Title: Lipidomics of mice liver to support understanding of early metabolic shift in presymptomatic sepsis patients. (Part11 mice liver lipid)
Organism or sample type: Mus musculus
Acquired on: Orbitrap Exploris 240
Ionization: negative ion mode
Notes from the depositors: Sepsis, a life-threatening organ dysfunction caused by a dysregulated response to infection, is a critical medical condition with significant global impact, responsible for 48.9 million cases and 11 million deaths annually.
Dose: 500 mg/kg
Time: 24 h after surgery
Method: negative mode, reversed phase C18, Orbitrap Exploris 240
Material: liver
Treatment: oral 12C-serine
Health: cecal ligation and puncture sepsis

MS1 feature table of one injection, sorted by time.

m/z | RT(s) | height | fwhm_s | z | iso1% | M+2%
323.909 | 1218 | 1.7e5 | 230 | - | - | -
696.782 | 1219 | 6.1e4 | 41 | - | - | -
789.790 | 1220 | 6.9e4 | 23 | - | - | -
394.891 | 1221 | 2.1e5 | 7 | - | - | -
326.903 | 1221 | 9.8e4 | 5 | - | - | -
462.879 | 1221 | 8.1e4 | 3 | - | - | -
384.862 | 1221 | 7.9e4 | 3 | - | - | -
478.944 | 1222 | 5.9e4 | 12 | - | - | -
665.843 | 1222 | 6.2e4 | 39 | - | - | -
585.830 | 1226 | 7.2e4 | 56 | - | - | -
432.865 | 1228 | 1.2e5 | 197 | - | - | -
462.879 | 1231 | 7.4e4 | 10 | - | - | -
656.812 | 1231 | 6.3e4 | 13 | - | - | -
264.934 | 1232 | 6.2e4 | 7 | - | - | -
203.941 | 1234 | 7.0e4 | 12 | - | - | -
206.942 | 1234 | 6.0e4 | 52 | - | - | -
243.954 | 1235 | 8.2e4 | 55 | - | - | -
553.874 | 1235 | 6.3e4 | 85 | - | - | -
469.913 | 1235 | 2.3e5 | 121 | - | - | -
461.159 | 1237 | 7.3e4 | 77 | - | - | -
517.842 | 1237 | 6.7e4 | 27 | - | - | -
434.862 | 1238 | 8.4e4 | 31 | - | - | -
720.790 | 1239 | 9.5e4 | 40 | - | - | -
308.916 | 1239 | 2.0e5 | 207 | - | - | -
204.940 | 1239 | 1.3e5 | 94 | - | - | -
653.817 | 1240 | 7.8e4 | 39 | - | - | -
584.814 | 1240 | 7.2e4 | 28 | - | - | -
401.925 | 1242 | 2.3e5 | 162 | - | - | -
459.884 | 1242 | 1.3e5 | 156 | - | - | -
376.903 | 1243 | 1.5e5 | 126 | - | - | -
325.906 | 1243 | 7.3e4 | 18 | - | - | -
694.786 | 1244 | 6.2e4 | 73 | - | - | -
537.901 | 1245 | 2.4e5 | 107 | - | - | -
393.893 | 1245 | 7.2e4 | 80 | - | - | -
595.859 | 1245 | 1.6e5 | 154 | - | - | -
558.811 | 1247 | 6.1e4 | 15 | - | - | -
652.802 | 1248 | 7.5e4 | 69 | - | - | -
597.856 | 1248 | 6.0e4 | 14 | - | - | -
265.951 | 1249 | 2.6e5 | 223 | - | - | -
366.874 | 1249 | 8.2e4 | 181 | - | - | -
605.888 | 1249 | 2.3e5 | 91 | - | - | -
458.867 | 1249 | 9.0e4 | 38 | - | - | -
326.903 | 1251 | 1.3e5 | 5 | - | - | -
530.867 | 1251 | 8.4e4 | 26 | - | - | -
206.994 | 1251 | 7.3e4 | 146 | - | - | -
258.916 | 1251 | 7.2e4 | 5 | - | - | -
788.777 | 1253 | 8.5e4 | 13 | - | - | -
376.952 | 1253 | 6.5e4 | 47 | - | - | -
697.815 | 1254 | 6.9e4 | 11 | - | - | -
367.906 | 1254 | 3.3e5 | 164 | - | - | -
570.837 | 1254 | 1.2e5 | 92 | - | - | -
502.138 | 1254 | 6.6e4 | 51 | - | - | -
485.886 | 1254 | 6.4e4 | 56 | - | - | -
435.894 | 1255 | 2.1e5 | 131 | 1 | 26 | -
201.941 | 1256 | 8.0e4 | 63 | - | - | -
721.803 | 1256 | 6.0e4 | 10 | - | - | -
299.919 | 1256 | 1.9e5 | 37 | - | - | -
568.840 | 1256 | 1.7e5 | 128 | - | - | -
561.840 | 1256 | 6.6e4 | 9 | - | - | -
333.938 | 1257 | 3.2e5 | 189 | - | - | -
663.846 | 1257 | 1.6e5 | 112 | - | - | -
298.887 | 1257 | 1.3e5 | 200 | - | - | -
500.853 | 1258 | 1.5e5 | 181 | - | - | -
772.802 | 1258 | 1.4e5 | 26 | - | - | -
638.824 | 1258 | 1.3e5 | 7 | - | - | -
731.833 | 1258 | 1.2e5 | 52 | - | - | -
202.940 | 1258 | 1.0e5 | 61 | - | - | -
935.791 | 1258 | 7.2e4 | 8 | - | - | -
636.827 | 1258 | 1.7e5 | 91 | - | - | -
741.860 | 1258 | 1.7e5 | 7 | - | - | -
704.814 | 1258 | 1.6e5 | 85 | - | - | -
648.853 | 1258 | 1.5e5 | 12 | - | - | -
840.789 | 1258 | 1.3e5 | 18 | - | - | -
706.811 | 1258 | 1.2e5 | 6 | - | - | -
799.819 | 1258 | 1.2e5 | 20 | - | - | -
639.856 | 1258 | 1.1e5 | 21 | - | - | -
354.909 | 1258 | 6.0e4 | 11 | - | - | -
850.818 | 1259 | 2.8e5 | 7 | 1 | 25 | 41
918.806 | 1259 | 2.3e5 | 5 | - | - | -
908.776 | 1259 | 2.0e5 | 5 | - | - | -
512.878 | 1259 | 1.7e5 | 91 | - | - | -
673.875 | 1259 | 1.7e5 | 94 | - | - | -
526.854 | 1259 | 1.5e5 | 44 | - | - | -
784.829 | 1259 | 1.5e5 | 6 | - | - | -
571.868 | 1259 | 1.3e5 | 19 | - | - | -
624.861 | 1259 | 1.1e5 | 8 | - | - | -
1054.780 | 1259 | 1.0e5 | 5 | - | - | -
379.931 | 1259 | 9.9e4 | 5 | - | - | -
596.840 | 1259 | 9.6e4 | 5 | - | - | -
774.799 | 1259 | 8.4e4 | 7 | - | - | -
475.886 | 1259 | 8.1e4 | 73 | - | - | -
316.936 | 1259 | 8.1e4 | 10 | - | - | -
664.827 | 1259 | 6.2e4 | 10 | - | - | -
503.881 | 1260 | 2.4e5 | 57 | - | - | -
507.875 | 1260 | 1.7e5 | 7 | - | - | -
847.811 | 1260 | 1.6e5 | 4 | - | - | -
711.837 | 1260 | 1.6e5 | 4 | - | - | -
986.792 | 1260 | 1.2e5 | 7 | - | - | -
352.911 | 1260 | 1.2e5 | 7 | - | - | -
692.848 | 1260 | 1.1e5 | 5 | - | - | -
689.846 | 1260 | 1.1e5 | 5 | - | - | -
556.874 | 1260 | 1.1e5 | 5 | - | - | -
217.865 | 1260 | 1.1e5 | 3 | - | - | -
227.894 | 1260 | 1.1e5 | 7 | - | - | -
920.805 | 1260 | 1.0e5 | 7 | - | - | -
499.917 | 1260 | 9.7e4 | 9 | - | - | -
215.869 | 1260 | 9.6e4 | 4 | - | - | -
896.810 | 1260 | 9.3e4 | 5 | - | - | -
800.806 | 1260 | 9.0e4 | 6 | - | - | -
621.861 | 1260 | 8.3e4 | 29 | - | - | -
772.866 | 1260 | 7.0e4 | 7 | - | - | -
1044.749 | 1260 | 6.8e4 | 5 | - | - | -
284.924 | 1260 | 6.8e4 | 9 | - | - | -
543.873 | 1260 | 6.7e4 | 14 | - | - | -
227.492 | 1260 | 6.4e4 | 12 | - | - | -
770.865 | 1260 | 3.7e5 | 5 | - | - | -
249.978 | 1260 | 3.5e5 | 5 | - | - | -
371.901 | 1260 | 3.1e5 | 5 | - | - | -
996.823 | 1260 | 2.9e5 | 5 | - | - | -
343.995 | 1260 | 2.8e5 | 12 | - | - | -
439.888 | 1260 | 2.6e5 | 4 | - | - | -
838.853 | 1260 | 2.4e5 | 5 | - | - | -
643.850 | 1260 | 2.1e5 | 4 | - | - | -
779.825 | 1260 | 1.9e5 | 3 | - | - | -
594.842 | 1260 | 1.8e5 | 30 | - | - | -
575.863 | 1260 | 1.8e5 | 5 | - | - | -
203.074 | 1260 | 1.6e5 | 10 | - | - | -
1064.811 | 1260 | 1.6e5 | 5 | - | - | -
719.860 | 1260 | 1.4e5 | 5 | - | - | -
760.835 | 1260 | 1.4e5 | 7 | 1 | 65 | -
915.797 | 1260 | 1.4e5 | 5 | - | - | -
227.967 | 1260 | 1.3e5 | 10 | - | - | -
983.785 | 1260 | 1.2e5 | 5 | - | - | -
912.790 | 1260 | 1.1e5 | 7 | 1 | 71 | -
828.823 | 1260 | 1.1e5 | 5 | - | - | -
757.831 | 1260 | 1.1e5 | 5 | - | - | -
707.844 | 1260 | 1.1e5 | 8 | - | - | -
402.884 | 1260 | 9.7e4 | 5 | - | - | -
964.798 | 1260 | 9.3e4 | 5 | - | - | -
205.988 | 1260 | 8.3e4 | 10 | - | - | -
968.809 | 1260 | 8.0e4 | 6 | - | - | -
988.793 | 1260 | 8.0e4 | 7 | - | - | -
420.899 | 1260 | 6.9e4 | 4 | - | - | -
488.886 | 1260 | 6.5e4 | 7 | - | - | -
500.914 | 1260 | 6.2e4 | 8 | - | - | -
854.829 | 1261 | 3.7e5 | 5 | 1 | 33 | -
203.087 | 1261 | 3.2e5 | 9 | - | - | -
944.809 | 1261 | 3.1e5 | 5 | - | - | -
1012.797 | 1261 | 2.5e5 | 4 | - | - | -
824.808 | 1261 | 2.0e5 | 4 | 1 | 81 | -
990.804 | 1261 | 2.0e5 | 5 | - | - | -
1070.759 | 1261 | 1.7e5 | 6 | - | - | -
201.071 | 1261 | 1.6e5 | 5 | - | - | -
1080.783 | 1261 | 1.6e5 | 5 | - | - | -
892.796 | 1261 | 1.6e5 | 5 | 1 | 63 | -
688.834 | 1261 | 1.5e5 | 5 | - | - | -
844.803 | 1261 | 1.3e5 | 7 | - | - | -
1028.771 | 1261 | 1.2e5 | 6 | - | - | -
620.846 | 1261 | 1.1e5 | 5 | - | - | -
1148.770 | 1261 | 1.1e5 | 3 | - | - | -
936.780 | 1261 | 1.0e5 | 9 | - | - | -
960.783 | 1261 | 1.0e5 | 7 | - | - | -
900.824 | 1261 | 1.0e5 | 3 | - | - | -
775.832 | 1261 | 1.0e5 | 8 | - | - | -
1126.779 | 1261 | 1.0e5 | 5 | - | - | -
1122.767 | 1261 | 9.0e4 | 4 | - | - | -
924.757 | 1261 | 7.8e4 | 13 | - | - | -
682.883 | 1261 | 7.5e4 | 5 | - | - | -
710.825 | 1261 | 7.4e4 | 11 | - | - | -
922.756 | 1261 | 7.3e4 | 13 | - | - | -
732.815 | 1261 | 7.1e4 | 7 | - | - | -
766.852 | 1261 | 6.2e4 | 5 | - | - | -
922.817 | 1262 | 2.8e5 | 5 | 1 | 37 | -
934.786 | 1262 | 2.6e5 | 5 | - | - | -
734.829 | 1262 | 2.4e5 | 6 | - | - | -
400.909 | 1262 | 2.2e5 | 7 | - | - | -
666.841 | 1262 | 2.0e5 | 7 | - | - | -
906.840 | 1262 | 2.0e5 | 5 | - | - | -
802.816 | 1262 | 2.0e5 | 6 | 1 | 55 | -
332.922 | 1262 | 1.9e5 | 7 | - | - | -
870.803 | 1262 | 1.7e5 | 5 | 1 | 65 | 40
974.827 | 1262 | 1.5e5 | 5 | - | - | -
1058.791 | 1262 | 1.5e5 | 4 | - | - | -
756.821 | 1262 | 1.4e5 | 6 | - | - | -
1006.776 | 1262 | 1.4e5 | 3 | - | - | -
938.791 | 1262 | 1.3e5 | 8 | - | - | -
1074.766 | 1262 | 1.3e5 | 6 | - | - | -
640.843 | 1262 | 1.3e5 | 8 | - | - | -
1018.751 | 1262 | 1.2e5 | 5 | - | - | -
396.891 | 1262 | 1.1e5 | 7 | - | - | -
1138.747 | 1262 | 1.1e5 | 4 | - | - | -
1064.747 | 1262 | 1.1e5 | 6 | - | - | -
736.828 | 1262 | 1.0e5 | 5 | - | - | -
976.763 | 1262 | 1.0e5 | 9 | - | - | -
856.767 | 1262 | 8.6e4 | 10 | - | - | -
750.804 | 1262 | 8.5e4 | 8 | - | - | -
347.002 | 1262 | 8.4e4 | 3 | - | - | -
552.858 | 1262 | 8.1e4 | 5 | - | - | -
1184.744 | 1262 | 8.0e4 | 3 | - | - | -
1098.766 | 1262 | 7.7e4 | 5 | - | - | -
1142.749 | 1262 | 7.2e4 | 4 | - | - | -
532.866 | 1262 | 6.0e4 | 6 | - | - | -
464.879 | 1262 | 5.9e4 | 7 | - | - | -
798.811 | 1262 | 2.3e5 | 9 | - | - | -
866.796 | 1262 | 2.3e5 | 7 | 1 | 35 | -
598.854 | 1262 | 2.2e5 | 6 | - | - | -
848.811 | 1262 | 1.8e5 | 5 | - | - | -
928.772 | 1262 | 1.6e5 | 7 | 1 | 32 | -
1002.772 | 1262 | 1.6e5 | 6 | - | - | -
1132.731 | 1262 | 1.4e5 | 4 | - | - | -
530.867 | 1262 | 1.4e5 | 7 | - | - | -
628.873 | 1262 | 1.3e5 | 10 | - | - | -
814.787 | 1262 | 1.2e5 | 6 | - | - | -
678.814 | 1262 | 1.1e5 | 5 | - | - | -
980.778 | 1262 | 1.1e5 | 8 | - | - | -
984.785 | 1262 | 1.0e5 | 6 | - | - | -
746.800 | 1262 | 1.0e5 | 11 | - | - | -
771.868 | 1262 | 9.5e4 | 7 | - | - | -
916.799 | 1262 | 9.2e4 | 8 | - | - | -
818.790 | 1262 | 8.4e4 | 7 | - | - | -
544.908 | 1262 | 8.4e4 | 6 | - | - | -
227.495 | 1262 | 6.9e4 | 7 | - | - | -
931.772 | 1262 | 6.9e4 | 5 | - | - | -
748.870 | 1262 | 6.2e4 | 5 | - | - | -
730.823 | 1263 | 2.6e5 | 9 | - | - | -
662.836 | 1263 | 2.3e5 | 10 | - | - | -
764.847 | 1263 | 1.7e5 | 7 | - | - | -
950.761 | 1263 | 1.6e5 | 5 | - | - | -
776.815 | 1263 | 1.6e5 | 7 | - | - | -
228.964 | 1263 | 1.5e5 | 11 | - | - | -
860.784 | 1263 | 1.5e5 | 5 | - | - | -
882.775 | 1263 | 1.3e5 | 4 | - | - | -
996.759 | 1263 | 1.2e5 | 7 | - | - | -
1048.764 | 1263 | 1.1e5 | 8 | - | - | -
1154.732 | 1263 | 9.2e4 | 3 | - | - | -
788.783 | 1263 | 9.1e4 | 5 | - | - | -
832.834 | 1263 | 8.5e4 | 7 | - | - | -
770.801 | 1263 | 6.8e4 | 4 | - | - | -
612.896 | 1263 | 6.3e4 | 7 | - | - | -
526.868 | 1264 | 2.6e5 | 6 | - | - | -
594.855 | 1264 | 2.4e5 | 5 | - | - | -
792.796 | 1264 | 1.9e5 | 7 | - | - | -
560.886 | 1264 | 1.6e5 | 13 | - | - | -
708.830 | 1264 | 1.3e5 | 9 | - | - | -
492.898 | 1264 | 1.2e5 | 18 | - | - | -
610.828 | 1264 | 1.1e5 | 5 | - | - | -
780.824 | 1264 | 1.1e5 | 11 | - | - | -
696.860 | 1264 | 1.0e5 | 7 | - | - | -
944.749 | 1264 | 9.6e4 | 7 | - | - | -
1012.734 | 1264 | 9.5e4 | 5 | - | - | -
1086.739 | 1264 | 8.6e4 | 3 | - | - | -
838.788 | 1264 | 7.4e4 | 9 | - | - | -
804.767 | 1264 | 7.2e4 | 4 | - | - | -
600.854 | 1264 | 7.2e4 | 5 | - | - | -
966.738 | 1264 | 7.0e4 | 5 | - | - | -
432.926 | 1264 | 6.1e4 | 9 | - | - | -
910.779 | 1264 | 6.0e4 | 4 | - | - | -
254.917 | 1264 | 3.3e5 | 10 | - | - | -
390.892 | 1264 | 2.6e5 | 7 | - | - | -
322.904 | 1264 | 2.5e5 | 9 | - | - | -
458.880 | 1264 | 2.4e5 | 8 | - | - | -
724.810 | 1264 | 1.5e5 | 7 | - | - | -
572.856 | 1264 | 1.3e5 | 10 | - | - | -
712.838 | 1264 | 1.3e5 | 10 | - | - | -
474.853 | 1264 | 8.7e4 | 5 | - | - | -
876.760 | 1264 | 8.1e4 | 7 | - | - | -
872.753 | 1264 | 8.1e4 | 4 | - | - | -
740.785 | 1264 | 7.5e4 | 7 | - | - | -
1080.722 | 1264 | 6.6e4 | 4 | - | - | -
588.837 | 1265 | 1.4e5 | 9 | - | - | -
656.825 | 1265 | 1.4e5 | 8 | - | - | -
542.841 | 1265 | 8.6e4 | 9 | - | - | -
436.883 | 1265 | 6.0e4 | 10 | - | - | -
520.850 | 1266 | 1.4e5 | 11 | - | - | -
644.850 | 1266 | 1.2e5 | 18 | - | - | -
500.784 | 1266 | 7.5e4 | 5 | - | - | -
368.897 | 1266 | 6.4e4 | 7 | - | - | -
420.841 | 1266 | 1.0e5 | 4 | - | - | -
808.774 | 1266 | 7.2e4 | 5 | - | - | -
452.862 | 1267 | 1.2e5 | 13 | - | - | -
702.816 | 1267 | 6.1e4 | 12 | - | - | -
300.910 | 1268 | 6.0e4 | 11 | - | - | -
576.863 | 1268 | 1.5e5 | 25 | - | - | -
424.911 | 1268 | 1.3e5 | 26 | - | - | -
260.873 | 1268 | 7.3e4 | 10 | - | - | -
650.807 | 1269 | 7.7e4 | 13 | - | - | -
786.780 | 1269 | 7.1e4 | 10 | - | - | -
634.828 | 1269 | 6.5e4 | 13 | - | - | -
232.922 | 1269 | 6.1e4 | 16 | - | - | -
384.875 | 1270 | 1.2e5 | 22 | - | - | -
205.988 | 1270 | 2.8e5 | 2 | - | - | -
488.828 | 1270 | 9.6e4 | 7 | - | - | -
212.911 | 1270 | 6.9e4 | 14 | - | - | -
241.946 | 1271 | 1.2e5 | 3 | - | - | -
204.957 | 1272 | 1.4e5 | 40 | - | - | -
718.794 | 1272 | 7.5e4 | 15 | - | - | -
582.820 | 1272 | 8.7e4 | 17 | - | - | -
566.841 | 1272 | 7.6e4 | 16 | - | - | -
229.920 | 1274 | 3.6e5 | 3 | - | - | -
227.894 | 1274 | 3.5e5 | 3 | - | - | -
205.988 | 1274 | 3.2e5 | 3 | - | - | -
231.917 | 1274 | 2.8e5 | 3 | - | - | -
420.841 | 1274 | 2.7e5 | 3 | - | - | -
225.798 | 1274 | 1.8e5 | 4 | - | - | -
313.968 | 1274 | 1.6e5 | 4 | - | - | -
252.927 | 1274 | 1.2e5 | 4 | - | - | -
227.796 | 1274 | 1.1e5 | 4 | - | - | -
410.812 | 1274 | 9.7e4 | 9 | - | - | -
219.862 | 1274 | 9.4e4 | 3 | - | - | -
233.931 | 1274 | 9.4e4 | 7 | - | - | -
303.913 | 1274 | 8.3e4 | 10 | - | - | -
222.028 | 1274 | 7.5e4 | 5 | - | - | -
618.786 | 1274 | 7.4e4 | 5 | - | - | -
293.884 | 1274 | 6.3e4 | 6 | - | - | -
206.943 | 1274 | 6.3e4 | 14 | - | - | -
272.959 | 1274 | 1.6e5 | 25 | - | - | -
514.833 | 1277 | 9.0e4 | 36 | - | - | -
628.811 | 1281 | 6.8e4 | 22 | - | - | -
622.857 | 1284 | 6.7e4 | 33 | 1 | 35 | -
249.978 | 1313 | 1.4e5 | 4 | - | - | -
225.799 | 1313 | 7.9e4 | 3 | - | - | -
